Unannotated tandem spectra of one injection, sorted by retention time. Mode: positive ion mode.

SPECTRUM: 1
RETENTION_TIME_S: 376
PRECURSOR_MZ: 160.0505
[130.0357,100]
[160.0499,50]
[143.0454,37]
[115.0228,25]
[132.0526,24]
[117.0266,23]
[131.0419,14]
[158.0365,11]
[144.0473,6]
[118.0282,5]
[142.0358,5]

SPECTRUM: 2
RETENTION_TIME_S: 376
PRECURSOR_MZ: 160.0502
[130.0365,100]
[160.0502,35]
[143.0457,33]
[117.0261,23]
[132.0514,16]
[115.0231,10]

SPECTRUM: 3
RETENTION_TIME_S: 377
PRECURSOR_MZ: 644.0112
[641.4064,100]
[283.2483,77]
[642.4122,44]
[255.2163,27]
[284.2495,24]
[311.2801,20]
[640.5906,12]
[256.2192,12]
[641.5947,11]
[644.0063,5]
[244.1107,5]

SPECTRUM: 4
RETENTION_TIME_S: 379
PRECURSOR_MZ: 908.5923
[575.5018,100]
[162.0514,53]
[576.5049,41]
[577.5129,10]
[339.2808,9]
[311.2484,9]
[356.0625,6]
[194.9792,5]
[163.0545,4]

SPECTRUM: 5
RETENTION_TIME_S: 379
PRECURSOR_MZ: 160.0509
[130.0364,100]
[115.0221,32]
[143.0457,31]
[160.0510,22]
[117.0282,19]
[132.0533,16]
[131.0432,14]
[142.0367,8]
[103.0207,6]
[91.0168,5]

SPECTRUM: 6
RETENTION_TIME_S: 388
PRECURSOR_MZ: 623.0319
[540.0035,100]
[623.0319,89]
[477.9847,40]
[558.0146,37]
[393.9626,29]
[475.9892,24]
[455.9818,21]
[415.9662,18]
[331.9426,13]
[413.9701,13]
[541.0054,10]
[351.9505,9]
[289.9299,7]
[457.9812,7]
[353.9477,5]
[269.9229,5]
[333.9363,5]
[290.9132,5]
[395.9601,5]
[125.9620,4]
[373.9568,4]
[352.9343,4]

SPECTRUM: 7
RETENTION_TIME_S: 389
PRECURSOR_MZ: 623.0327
[540.0045,100]
[623.0320,85]
[477.9852,41]
[558.0151,34]
[393.9635,23]
[475.9889,23]
[455.9830,20]
[413.9705,14]
[415.9659,13]
[331.9428,13]
[541.0065,10]
[289.9287,8]
[351.9501,8]
[457.9785,6]
[290.9125,6]
[353.9456,5]
[269.9226,5]
[395.9599,5]
[373.9565,5]
[333.9396,4]
[287.9332,4]
[291.9246,4]

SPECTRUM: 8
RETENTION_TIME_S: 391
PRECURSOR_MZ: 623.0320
[540.0035,100]
[623.0318,92]
[477.9852,45]
[558.0143,33]
[393.9637,26]
[475.9901,24]
[455.9824,20]
[413.9698,15]
[415.9652,14]
[331.9430,13]
[351.9501,12]
[541.0057,11]
[289.9295,7]
[457.9793,7]
[290.9145,6]
[353.9468,6]
[125.9630,5]
[269.9212,5]
[373.9558,5]
[395.9598,5]
[291.9248,5]
[329.9451,4]

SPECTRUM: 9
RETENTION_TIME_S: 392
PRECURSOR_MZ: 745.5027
[194.9812,100]
[603.5325,24]
[577.5181,15]
[745.5010,14]
[551.5024,14]
[604.5355,14]
[578.5324,5]
[573.4854,5]

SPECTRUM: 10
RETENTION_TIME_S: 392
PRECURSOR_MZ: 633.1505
[633.1501,100]
[357.0570,10]
[223.0463,5]
[286.9954,4]
[284.9948,4]
[355.0618,3]
[300.0485,3]
[224.0512,3]
[299.0465,3]
[225.0436,3]
[356.0662,3]
[225.0220,3]
[359.0640,2]
[301.0515,2]
[194.9796,2]
[341.1707,2]
[432.0898,2]
[374.0734,2]
[358.0554,2]
[372.0895,2]

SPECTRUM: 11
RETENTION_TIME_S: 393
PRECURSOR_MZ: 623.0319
[540.0040,100]
[623.0320,85]
[477.9848,40]
[558.0150,33]
[393.9632,25]
[475.9896,21]
[455.9827,20]
[413.9707,16]
[415.9659,15]
[331.9425,12]
[541.0063,10]
[351.9502,10]
[289.9295,8]
[269.9226,6]
[353.9465,5]
[333.9387,5]
[290.9128,5]
[457.9792,5]
[373.9560,5]
[478.9811,4]
[287.9351,4]
[395.9579,4]

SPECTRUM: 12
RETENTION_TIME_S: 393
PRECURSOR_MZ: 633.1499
[633.1508,100]
[357.0591,15]
[355.0634,8]
[223.0443,6]
[286.9948,5]
[301.0481,5]
[358.0584,5]
[299.0482,5]
[356.0585,5]
[284.9967,4]
[225.0416,4]
[285.9991,3]
[225.0243,3]
[194.9806,3]
[226.0218,3]
[361.0128,2]
[373.0865,2]
[359.0228,2]
[359.0484,2]
[224.0502,2]
[227.0234,2]
[300.0521,2]

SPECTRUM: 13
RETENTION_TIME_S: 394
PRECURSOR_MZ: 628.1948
[355.0602,100]
[299.0487,64]
[223.0441,57]
[284.9960,51]
[356.0620,45]
[225.0238,29]
[359.0195,27]
[300.0495,24]
[357.0585,24]
[371.0913,19]
[224.0482,16]
[266.9841,14]
[625.0396,14]
[285.9966,12]
[281.0345,11]
[207.0123,11]
[341.0074,10]
[360.0182,10]
[226.0275,9]
[429.0814,8]
[149.0180,8]
[286.9924,8]

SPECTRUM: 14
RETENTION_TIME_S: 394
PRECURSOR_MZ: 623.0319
[540.0040,100]
[623.0316,83]
[477.9853,40]
[558.0140,35]
[393.9632,25]
[475.9896,25]
[455.9825,22]
[413.9701,15]
[415.9650,14]
[331.9426,14]
[541.0057,11]
[351.9505,9]
[457.9778,7]
[289.9306,7]
[353.9460,5]
[333.9388,5]
[287.9332,4]
[478.9828,4]
[290.9146,4]
[329.9460,4]
[291.9251,4]
[125.9617,4]

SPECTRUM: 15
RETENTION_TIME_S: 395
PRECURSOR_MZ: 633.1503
[633.1498,100]
[357.0586,12]
[355.0610,9]
[223.0447,6]
[356.0602,6]
[299.0478,5]
[286.9939,4]
[225.0399,4]
[301.0451,4]
[285.9986,4]
[360.0209,4]
[358.0581,3]
[73.0090,3]
[227.0251,3]
[224.0451,3]
[361.0181,3]
[283.0321,3]
[300.0476,3]
[226.0234,2]
[359.0149,2]
[284.9926,2]
[281.0410,2]

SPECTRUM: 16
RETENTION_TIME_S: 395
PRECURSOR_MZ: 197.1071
[154.0475,100]
[98.0267,61]
[197.1068,39]
[124.0822,37]
[70.0258,35]
[100.0423,17]
[153.0401,13]
[155.0502,10]
[137.0447,8]
[111.9957,7]
[135.0634,6]
[72.0418,5]

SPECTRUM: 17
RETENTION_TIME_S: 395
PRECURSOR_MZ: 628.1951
[355.0604,100]
[223.0438,55]
[299.0490,52]
[356.0613,45]
[284.9969,39]
[225.0241,31]
[357.0580,26]
[359.0172,22]
[371.0945,20]
[300.0494,17]
[625.0306,12]
[224.0454,12]
[285.9965,12]
[281.0389,11]
[372.0927,9]
[266.9843,9]
[283.2484,9]
[301.0480,8]
[167.0328,8]
[269.2309,8]
[429.0886,7]
[360.0175,7]

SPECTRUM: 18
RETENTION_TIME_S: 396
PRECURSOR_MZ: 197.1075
[154.0473,100]
[98.0269,57]
[70.0267,47]
[124.0823,37]
[169.1091,28]
[197.1074,24]
[72.0421,20]
[155.0513,10]
[100.0413,8]
[153.0387,8]
[125.0428,8]
[91.0188,7]
[195.0919,7]
[141.1166,6]
[96.0118,6]
[137.0425,5]
[111.9952,5]

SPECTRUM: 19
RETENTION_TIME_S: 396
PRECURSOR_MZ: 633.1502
[633.1507,100]
[357.0582,18]
[355.0597,9]
[301.0471,8]
[286.9927,8]
[223.0450,8]
[356.0607,7]
[225.0274,6]
[299.0498,5]
[373.0918,5]
[361.0195,5]
[284.9971,5]
[300.0476,5]
[224.0469,4]
[268.9794,4]
[244.1114,4]
[281.0375,3]
[360.0158,3]
[358.0562,3]
[359.0174,3]
[266.9925,3]
[267.9823,3]

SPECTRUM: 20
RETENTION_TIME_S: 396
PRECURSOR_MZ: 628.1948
[355.0604,100]
[223.0453,60]
[299.0486,58]
[284.9963,45]
[356.0595,44]
[359.0209,30]
[225.0242,27]
[357.0595,22]
[371.0939,16]
[281.0351,14]
[300.0493,13]
[283.2469,12]
[625.0309,12]
[73.0089,11]
[341.0087,10]
[224.0456,10]
[167.0323,10]
[285.9993,9]
[266.9802,9]
[358.0596,8]
[429.0822,8]
[301.0486,7]

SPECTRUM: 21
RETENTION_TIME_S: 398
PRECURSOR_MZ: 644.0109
[283.2490,100]
[642.4211,48]
[311.2802,28]
[284.2527,27]
[255.2170,23]
[640.5840,13]
[641.5822,7]
[312.2835,6]

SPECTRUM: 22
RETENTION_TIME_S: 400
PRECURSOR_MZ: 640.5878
[283.2483,100]
[255.2158,35]
[311.2820,28]
[640.5852,24]
[284.2517,20]
[312.2852,7]
[256.2194,7]

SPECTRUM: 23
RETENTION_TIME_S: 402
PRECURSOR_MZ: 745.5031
[194.9810,100]
[603.5350,21]
[745.5009,18]
[551.5016,12]
[577.5187,10]
[604.5386,7]
[552.5026,6]
[195.9849,5]

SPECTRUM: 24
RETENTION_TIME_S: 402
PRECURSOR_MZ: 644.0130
[283.2493,100]
[642.4221,25]
[284.2530,23]
[255.2165,22]
[311.2823,21]
[640.5901,9]
[641.5894,7]

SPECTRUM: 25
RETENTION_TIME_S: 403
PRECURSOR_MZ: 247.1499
[124.0571,100]
[148.0603,31]
[120.0501,21]
[165.0904,9]
[98.0269,8]
[154.0492,7]
[107.0286,7]

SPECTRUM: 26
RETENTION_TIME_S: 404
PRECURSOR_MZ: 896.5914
[563.5014,100]
[162.0512,41]
[564.5047,38]
[313.2617,8]
[325.2628,6]
[565.5105,5]
[896.5948,5]

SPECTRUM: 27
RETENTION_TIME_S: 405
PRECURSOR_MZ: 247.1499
[124.0573,100]
[148.0594,21]
[154.0473,16]
[120.0512,11]
[165.0892,10]
[98.0264,5]
[125.0598,5]
[70.0251,4]

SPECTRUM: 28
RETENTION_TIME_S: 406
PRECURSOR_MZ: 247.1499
[124.0569,100]
[148.0604,33]
[120.0514,18]
[154.0476,14]
[107.0274,8]
[98.0260,8]
[125.0606,7]
[165.0876,6]

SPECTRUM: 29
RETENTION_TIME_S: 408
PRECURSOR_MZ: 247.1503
[124.0574,100]
[148.0598,23]
[154.0470,16]
[165.0887,16]
[120.0512,15]
[125.0594,9]
[107.0281,8]
[98.0281,4]

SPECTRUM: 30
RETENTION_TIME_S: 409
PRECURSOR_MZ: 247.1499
[124.0573,100]
[148.0602,20]
[154.0485,14]
[165.0888,13]
[120.0511,9]
[107.0277,9]
[98.0260,7]
[125.0592,5]

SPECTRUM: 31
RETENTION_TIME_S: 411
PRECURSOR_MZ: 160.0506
[130.0363,100]
[115.0231,34]
[160.0500,31]
[143.0453,28]
[132.0521,21]
[117.0256,16]
[131.0391,14]
[142.0363,9]
[91.0202,8]
[120.0256,5]
[103.0237,5]
[158.0281,4]

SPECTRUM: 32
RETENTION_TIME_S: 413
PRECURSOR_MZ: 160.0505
[130.0362,100]
[143.0455,29]
[115.0238,23]
[160.0515,21]
[117.0263,21]
[131.0410,19]
[132.0518,18]
[116.0256,6]
[105.0369,5]

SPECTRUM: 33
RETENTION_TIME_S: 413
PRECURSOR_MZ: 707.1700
[707.1701,100]
[563.4992,28]
[564.5041,17]
[357.0587,12]
[355.0606,11]
[356.0614,8]
[361.0164,6]
[299.0503,6]
[537.4861,6]
[359.0203,6]
[163.9835,6]
[549.4805,5]
[360.0173,5]
[300.0525,5]
[669.4521,4]
[565.5059,4]
[223.0452,4]
[301.0445,4]
[120.9365,3]
[286.9914,3]
[431.0807,3]
[294.2629,3]

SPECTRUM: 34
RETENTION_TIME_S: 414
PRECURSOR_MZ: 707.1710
[707.1702,100]
[563.4995,32]
[357.0598,15]
[564.5035,13]
[355.0598,11]
[356.0619,10]
[223.0448,7]
[301.0485,7]
[361.0151,7]
[299.0519,6]
[285.9954,6]
[359.0195,6]
[360.0195,5]
[284.9943,5]
[225.0280,5]
[163.9836,5]
[373.0889,5]
[300.0497,5]
[549.4847,5]
[358.0583,4]
[537.4868,4]
[571.4675,4]

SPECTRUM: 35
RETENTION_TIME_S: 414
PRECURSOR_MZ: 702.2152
[355.0604,100]
[299.0481,52]
[563.4995,48]
[359.0186,44]
[356.0619,41]
[223.0450,32]
[284.9964,30]
[371.0897,30]
[357.0563,23]
[225.0258,18]
[429.0815,17]
[224.0461,15]
[360.0209,14]
[281.0358,12]
[73.0087,12]
[564.5051,12]
[300.0488,12]
[167.0296,12]
[301.0489,11]
[561.4862,11]
[341.0060,11]
[361.0180,10]

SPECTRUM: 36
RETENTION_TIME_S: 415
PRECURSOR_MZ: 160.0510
[130.0360,100]
[143.0448,34]
[132.0521,32]
[160.0508,29]
[117.0261,26]
[115.0241,17]
[131.0419,11]
[103.0201,5]

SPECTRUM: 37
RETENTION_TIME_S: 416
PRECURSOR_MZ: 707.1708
[707.1713,100]
[563.5015,31]
[355.0607,17]
[564.5058,16]
[357.0586,16]
[356.0609,11]
[299.0511,10]
[223.0460,8]
[549.4854,8]
[301.0479,7]
[284.9932,7]
[361.0175,7]
[359.0222,6]
[300.0504,6]
[286.9936,5]
[571.4715,5]
[163.9823,5]
[537.4849,5]
[285.9960,5]
[360.0210,5]
[358.0580,4]
[225.0337,3]

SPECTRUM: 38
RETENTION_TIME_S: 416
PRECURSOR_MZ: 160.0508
[130.0360,100]
[132.0516,48]
[160.0501,46]
[143.0446,33]
[117.0253,26]
[115.0230,18]
[131.0404,18]
[142.0372,10]
[158.0339,8]
[120.0266,8]
[118.0325,7]
[133.0220,4]
[103.0229,4]

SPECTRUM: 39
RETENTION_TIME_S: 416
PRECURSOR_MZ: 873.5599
[873.5586,100]
[645.3484,5]
[631.3313,5]
[646.3478,2]
[632.3363,2]
[734.4771,2]
[549.4794,1]
[299.2440,1]
[735.4742,1]
[285.2260,1]
[707.1776,1]
[633.3383,1]

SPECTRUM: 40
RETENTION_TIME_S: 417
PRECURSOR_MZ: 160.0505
[130.0361,100]
[143.0464,41]
[160.0507,27]
[117.0274,23]
[131.0424,20]
[115.0232,16]
[132.0525,14]
[142.0375,6]
[103.0217,4]
[118.0331,4]

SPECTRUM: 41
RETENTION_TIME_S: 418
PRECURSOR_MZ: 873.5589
[873.5589,100]
[645.3467,9]
[631.3292,6]
[734.4699,2]
[646.3537,2]
[735.4809,1]
[632.3343,1]
[285.2303,1]
[325.1201,1]
[347.0846,1]
[299.2511,1]
[509.4512,1]

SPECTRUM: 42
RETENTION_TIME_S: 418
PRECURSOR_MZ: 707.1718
[563.5032,100]
[707.1693,48]
[564.5073,42]
[537.4864,18]
[571.4661,11]
[163.9855,10]
[549.4909,10]
[607.3857,10]
[294.2650,9]
[355.0586,8]
[299.0565,8]
[239.2196,8]
[357.0597,7]
[251.2202,7]
[663.4578,7]
[495.2635,6]
[565.5024,6]
[311.2801,6]
[325.2622,6]
[551.3239,6]
[81.0321,5]
[95.0524,5]

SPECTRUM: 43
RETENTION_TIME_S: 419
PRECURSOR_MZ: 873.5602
[873.5597,100]
[631.3312,6]
[645.3482,6]
[510.4579,2]
[646.3550,2]
[632.3311,1]
[734.4703,1]
[712.4938,1]
[735.4884,1]
[509.4528,1]
[347.0852,1]
[194.9860,1]

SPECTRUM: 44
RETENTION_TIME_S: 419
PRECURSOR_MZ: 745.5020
[194.9813,100]
[551.5001,26]
[603.5329,23]
[745.4976,20]
[604.5340,8]
[605.5461,7]
[552.5106,6]
[622.0275,5]
[577.5189,5]

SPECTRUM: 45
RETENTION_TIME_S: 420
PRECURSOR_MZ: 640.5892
[283.2487,100]
[311.2821,30]
[255.2163,30]
[640.5885,20]
[284.2528,16]
[312.2841,9]
[256.2206,7]
[287.1476,4]

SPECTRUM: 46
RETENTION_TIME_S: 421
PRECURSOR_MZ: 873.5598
[873.5583,100]
[645.3483,7]
[631.3289,6]
[734.4728,4]
[285.2299,2]
[646.3529,2]
[300.2471,2]

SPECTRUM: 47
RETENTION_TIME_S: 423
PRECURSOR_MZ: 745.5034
[194.9814,100]
[603.5345,23]
[745.4968,16]
[551.5040,11]
[604.5380,7]
[577.5170,7]
[622.0264,6]
[552.5125,5]
[95.0527,4]

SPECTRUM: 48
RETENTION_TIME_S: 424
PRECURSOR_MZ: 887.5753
[887.5763,100]
[645.3461,9]
[646.3475,3]
[299.2434,2]
[524.4710,1]
[647.3540,1]
[300.2485,1]
[383.2184,1]
[301.2533,1]
[550.4894,1]
[549.4896,1]
[162.0506,1]

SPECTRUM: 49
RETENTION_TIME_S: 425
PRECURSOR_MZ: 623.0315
[540.0033,100]
[623.0316,85]
[477.9848,38]
[558.0135,36]
[393.9629,27]
[475.9892,24]
[455.9824,21]
[415.9663,15]
[413.9702,14]
[331.9423,12]
[541.0062,10]
[351.9505,9]
[289.9279,8]
[457.9788,6]
[290.9134,5]
[353.9457,5]
[395.9595,5]
[269.9214,5]
[373.9547,5]
[125.9621,5]
[333.9391,4]
[329.9463,4]

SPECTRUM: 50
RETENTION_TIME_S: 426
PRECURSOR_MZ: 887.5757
[887.5753,100]
[645.3459,11]
[646.3530,2]
[299.2455,2]
[300.2465,1]
[647.3520,1]
[524.4719,1]

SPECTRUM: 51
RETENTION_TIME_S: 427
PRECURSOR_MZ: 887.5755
[887.5750,100]
[645.3461,12]
[646.3515,3]
[299.2444,2]
[300.2480,1]
[647.3513,1]
[524.4719,1]
[347.0883,1]

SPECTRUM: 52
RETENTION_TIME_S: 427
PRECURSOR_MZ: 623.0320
[540.0036,100]
[623.0314,92]
[477.9851,39]
[558.0146,35]
[475.9905,25]
[393.9625,24]
[455.9816,20]
[413.9699,16]
[415.9656,14]
[331.9436,12]
[351.9496,10]
[541.0048,9]
[289.9286,9]
[269.9219,6]
[353.9442,5]
[290.9135,5]
[457.9780,5]
[329.9458,4]

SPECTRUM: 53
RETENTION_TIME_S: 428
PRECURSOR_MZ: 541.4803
[299.2451,100]
[300.2480,25]
[523.4689,12]
[95.0511,9]
[109.0698,8]
[256.2475,7]
[524.4714,6]
[243.2123,5]
[311.2822,4]

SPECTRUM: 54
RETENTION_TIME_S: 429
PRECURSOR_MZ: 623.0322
[540.0035,100]
[623.0322,83]
[477.9847,38]
[558.0146,32]
[393.9621,25]
[475.9885,23]
[455.9824,19]
[413.9704,17]
[415.9651,12]
[331.9425,11]
[541.0074,8]
[351.9494,8]
[457.9781,7]
[289.9278,7]
[478.9813,5]
[125.9627,5]
[395.9611,5]
[373.9540,5]
[287.9334,4]
[329.9466,4]
[269.9219,4]
[290.9141,4]

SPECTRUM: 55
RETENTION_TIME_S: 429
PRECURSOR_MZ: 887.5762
[887.5751,100]
[645.3458,13]
[646.3513,3]
[299.2446,2]
[300.2470,2]
[647.3467,1]
[631.3313,1]
[523.4710,1]
[365.0964,1]
[550.4951,1]

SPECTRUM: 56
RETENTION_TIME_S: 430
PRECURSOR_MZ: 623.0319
[540.0037,100]
[623.0309,80]
[477.9855,41]
[558.0150,33]
[393.9636,25]
[475.9890,25]
[455.9825,22]
[413.9696,14]
[415.9651,14]
[331.9429,11]
[541.0062,9]
[351.9514,9]
[289.9290,8]
[457.9786,6]
[395.9572,5]
[287.9344,4]
[269.9231,4]
[125.9612,4]
[333.9388,4]
[559.0159,4]
[329.9489,4]
[353.9479,4]

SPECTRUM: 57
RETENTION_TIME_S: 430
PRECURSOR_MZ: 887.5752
[887.5746,100]
[645.3469,12]
[646.3489,3]
[299.2462,1]
[300.2495,1]
[647.3617,1]
[523.4693,1]
[524.4713,1]

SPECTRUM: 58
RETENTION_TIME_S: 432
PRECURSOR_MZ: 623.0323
[540.0038,100]
[623.0319,89]
[477.9851,38]
[558.0148,31]
[393.9625,24]
[475.9898,24]
[455.9820,19]
[413.9709,16]
[415.9661,12]
[331.9425,12]
[541.0064,11]
[351.9515,10]
[289.9295,8]
[457.9788,6]
[353.9477,5]
[290.9140,5]
[333.9396,5]
[287.9348,4]
[269.9210,4]
[309.9396,4]

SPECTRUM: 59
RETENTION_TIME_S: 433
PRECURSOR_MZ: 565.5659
[282.2652,100]
[310.2988,92]
[283.2693,19]
[299.2917,19]
[311.3030,17]
[281.2805,17]
[327.3248,16]
[309.3141,16]
[284.2783,6]
[312.3109,6]

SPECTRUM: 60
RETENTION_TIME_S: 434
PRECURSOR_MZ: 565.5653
[310.2983,100]
[282.2652,99]
[311.3008,25]
[283.2672,21]
[281.2809,18]
[327.3260,16]
[309.3162,13]
[299.2948,13]
[328.3274,8]
[284.2806,5]
[312.3041,4]

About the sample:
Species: Staphylococcus sp.
Acquired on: impact HD
Sample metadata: setting: human skin isolate; medium: TSB; material: culture extract of skin isolate; extract: SPE HLB, 100% MeOH elution
Project: Human Skin Microbiome Isolates
